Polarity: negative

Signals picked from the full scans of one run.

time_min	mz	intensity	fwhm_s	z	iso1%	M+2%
0.08	162.979	1.7e1	4	-	-	-
0.14	134.865	5.1e0	4	-	-	-
0.15	134.988	6.1e0	4	-	-	-
0.16	352.864	6.1e0	7	-	-	-
0.16	117.927	6.1e0	4	-	-	-
0.18	173.872	2.1e1	7	-	-	-
0.18	118.991	8.1e0	3	-	-	-
0.18	100.935	6.1e0	6	-	-	-
0.19	146.937	2.1e1	15	-	-	-
0.19	136.863	5.1e0	4	-	-	-
0.19	174.882	1.0e1	5	-	-	-
0.20	150.920	5.1e0	3	-	-	-
0.21	134.984	1.2e1	4	-	-	-
0.22	134.872	6.4e0	3	-	-	-
0.22	115.921	6.1e0	10	-	-	-
0.27	102.948	2.4e1	9	-	-	-
0.28	144.898	5.9e0	4	-	-	-
0.29	173.864	1.3e1	5	-	-	-
0.29	101.943	6.1e0	5	-	-	-
0.30	162.898	9.1e0	8	-	-	-
0.30	118.995	6.5e0	6	-	-	-
0.31	145.928	8.1e0	6	-	-	-
0.33	146.939	1.8e1	8	-	-	-
0.33	134.987	1.0e1	3	-	-	-
0.34	218.856	7.1e0	2	-	-	-
0.35	307.861	7.1e0	6	-	-	-
0.35	134.869	6.4e0	4	-	-	-
0.36	103.927	8.6e0	4	-	-	-
0.37	173.868	1.9e1	4	-	-	-
0.37	150.916	6.1e0	4	-	-	-
0.37	180.897	5.1e0	4	-	-	-
0.40	190.931	1.4e1	4	-	-	-
0.40	263.860	7.1e0	2	-	-	-
0.41	146.933	1.1e1	4	-	-	-
0.41	160.891	8.1e0	7	-	-	-
0.44	174.877	5.7e0	3	-	-	-
0.45	146.937	1.4e1	4	-	-	-
0.46	134.988	6.1e0	4	-	-	-
0.46	118.991	6.1e0	5	-	-	-
0.47	183.014	1.3e1	11	-	-	-
0.47	206.970	1.1e1	3	-	-	-
0.47	162.895	7.1e0	3	-	-	-
0.51	174.880	6.1e0	4	-	-	-
0.51	261.869	5.1e0	4	-	-	-
0.52	134.985	1.1e1	4	-	-	-
0.54	102.948	3.1e1	15	-	-	-
0.54	134.865	5.7e0	7	-	-	-
0.54	180.904	5.1e0	5	-	-	-
0.54	229.018	5.1e0	5	-	-	-
0.57	116.929	2.1e1	8	-	-	-
0.57	173.872	1.4e1	6	-	-	-
0.58	190.922	1.6e1	8	-	-	-
0.60	496.719	6.1e0	3	-	-	-
0.63	159.886	6.1e0	3	-	-	-
0.65	217.859	6.9e0	3	-	-	-
0.66	162.982	1.2e1	3	-	-	-
0.67	116.925	2.0e1	5	-	-	-
0.68	103.921	1.2e1	9	-	-	-
0.68	173.869	1.2e1	3	-	-	-
0.71	546.839	1.2e1	4	-	-	-
0.72	617.890	6.2e1	3	-	-	-
0.72	116.986	5.7e1	4	-	-	-
0.72	744.850	5.6e1	2	-	-	-
0.72	761.832	2.9e1	2	-	-	-
0.72	102.989	2.5e1	4	-	-	-
0.72	958.839	2.3e1	2	-	-	-
0.73	532.873	6.3e1	3	-	-	-
0.73	490.894	1.2e1	3	-	-	-
0.74	228.965	3.7e1	4	-	-	-
0.74	198.956	1.4e1	3	-	-	-
0.74	115.988	5.7e1	5	-	-	-
0.77	235.927	4.6e1	2	-	-	-
0.86	102.054	3.7e1	2	-	-	-
0.87	107.994	5.0e1	4	-	-	-
0.87	175.043	3.0e1	4	-	-	-
0.87	187.979	1.5e1	3	-	-	-
0.88	653.082	1.3e1	3	-	-	-
0.89	339.072	4.2e1	3	-	-	-
0.89	530.878	2.8e1	4	-	-	-
0.89	604.006	1.9e1	4	-	-	-
0.89	371.796	1.5e1	3	-	-	-
0.90	567.057	3.6e1	7	-	-	-
0.90	153.999	2.5e1	2	-	-	-
0.90	261.069	6.3e1	4	-	-	-
0.90	506.744	3.3e1	3	-	-	-
0.90	513.119	3.2e1	2	-	-	-
0.91	330.872	4.0e1	3	-	-	-
0.91	617.956	1.8e1	4	-	-	-
0.91	149.914	1.4e1	3	-	-	-
0.92	360.717	3.6e1	7	-	-	-
0.92	215.069	1.5e1	3	-	-	-
0.96	323.029	4.8e1	13	-	-	-
0.96	950.962	4.4e1	3	-	-	-
0.96	346.823	3.9e1	8	-	-	-
0.97	928.962	5.3e1	5	-	-	-
0.97	1020.961	4.5e1	3	-	-	-
0.98	695.878	3.8e1	5	-	-	-
0.98	893.998	3.4e1	4	-	-	-
0.99	526.922	3.3e1	5	-	-	-
1.00	535.034	6.1e1	12	-	-	-
1.01	700.972	3.4e1	6	-	-	-
1.01	567.038	3.1e1	5	-	-	-
1.01	383.767	3.1e1	7	-	-	-
1.01	137.009	3.1e1	5	-	-	-
1.01	333.057	2.3e1	3	-	-	-
1.01	491.980	5.3e1	4	-	-	-
1.01	731.837	2.8e1	5	-	-	-
1.01	142.998	2.5e1	10	-	-	-
1.01	607.075	2.2e1	5	-	-	-
1.01	116.927	1.9e1	4	-	-	-
1.02	548.022	3.2e1	5	-	-	-
1.02	738.912	2.5e1	3	-	-	-
1.02	168.885	1.7e1	2	-	-	-
1.02	648.119	1.3e1	4	-	-	-
1.02	520.721	1.1e1	5	-	-	-
1.03	783.808	4.8e1	4	-	-	-
1.03	209.066	3.4e1	5	-	-	-
1.03	572.890	1.6e1	4	-	-	-
1.04	248.849	4.1e1	9	-	-	-
1.04	322.855	1.3e1	3	-	-	-
1.04	710.861	1.0e1	4	-	-	-
1.05	558.925	2.2e1	3	-	-	-
1.05	892.033	1.9e1	3	-	-	-
1.07	526.909	2.5e1	6	-	-	-
1.07	379.041	5.8e1	5	-	-	-
1.07	342.108	3.0e1	4	-	-	-
1.07	274.991	1.6e1	3	-	-	-
1.07	620.022	1.6e1	6	-	-	-
1.07	167.886	1.2e1	4	-	-	-
1.07	145.013	9.1e0	5	-	-	-
1.08	425.025	3.5e1	4	-	-	-
1.08	789.953	8.1e0	5	-	-	-
1.09	548.009	2.7e1	5	-	-	-
1.09	618.957	1.7e1	4	-	-	-
1.09	794.043	1.6e1	3	-	-	-
1.09	602.828	6.1e0	4	-	-	-
1.10	380.034	2.0e1	4	-	-	-
1.10	306.075	1.1e1	4	-	-	-
1.11	792.043	4.3e1	2	-	-	-
1.11	116.930	2.6e1	5	-	-	-
1.11	168.886	1.9e1	3	-	-	-
1.11	426.016	1.9e1	4	-	-	-
1.11	230.846	1.4e1	5	-	-	-
1.12	112.982	1.0e1	4	-	-	-
1.13	154.897	6.1e0	5	-	-	-
1.14	503.159	4.1e1	7	-	-	-
1.14	247.846	3.7e1	9	-	-	-
1.14	567.040	1.5e1	5	-	-	-
1.14	437.039	8.1e0	4	-	-	-
1.15	473.158	9.1e0	5	-	-	-
1.16	183.016	1.1e1	4	-	-	-
1.16	277.853	8.8e0	6	-	-	-
1.16	151.887	8.1e0	6	-	-	-
1.17	383.765	1.2e1	5	-	-	-
1.19	152.894	2.8e1	8	-	-	-
1.20	183.009	1.1e1	7	-	-	-
1.21	620.017	1.2e1	5	-	-	-
1.21	741.150	8.1e0	4	-	-	-
1.22	167.016	5.3e0	4	-	-	-
1.23	116.927	2.8e1	31	-	-	-
1.23	618.960	1.4e1	3	-	-	-
1.23	200.952	6.1e0	4	-	-	-
1.23	183.876	6.1e0	5	-	-	-
1.23	112.987	1.5e1	5	-	-	-
1.25	540.059	5.1e0	3	-	-	-
1.27	152.897	3.0e1	4	-	-	-
1.28	610.874	3.0e1	3	-	-	-
1.28	290.983	2.3e1	5	-	-	-
1.28	760.918	5.1e0	5	-	-	-
1.29	248.846	5.1e1	2	-	-	-
1.29	195.973	1.5e1	2	-	-	-
1.29	819.008	9.1e0	5	-	-	-
1.29	288.812	8.1e0	4	-	-	-
1.29	345.915	2.9e1	5	-	-	-
1.29	574.912	1.9e1	4	-	-	-
1.29	226.882	1.6e1	3	-	-	-
1.30	297.922	2.3e1	4	-	-	-
1.30	394.975	2.0e1	5	-	-	-
1.30	299.921	1.1e1	4	-	-	-
1.30	151.885	5.8e0	5	-	-	-
1.31	643.171	4.0e1	2	-	-	-
1.31	341.104	2.1e1	5	-	-	-
1.33	152.900	2.1e1	2	-	-	-
1.33	617.948	1.6e1	5	-	-	-
1.34	438.028	2.5e1	4	-	-	-
1.34	554.938	7.7e0	4	-	-	-
1.34	346.044	2.7e1	6	-	-	-
1.34	160.006	1.8e1	3	-	-	-
1.34	378.043	1.2e1	6	-	-	-
1.35	354.993	1.5e1	3	-	-	-
1.35	592.890	1.5e1	5	-	-	-
1.35	238.947	9.1e0	3	-	-	-
1.35	142.998	7.1e0	5	-	-	-
1.36	307.081	4.8e1	5	-	-	-
1.37	167.021	3.5e1	5	-	-	-
1.37	183.014	1.3e1	5	-	-	-
1.39	566.052	1.3e1	6	-	-	-
1.40	436.039	3.9e1	8	-	-	-
1.41	604.049	1.2e1	4	-	-	-
1.41	102.945	7.1e0	7	-	-	-
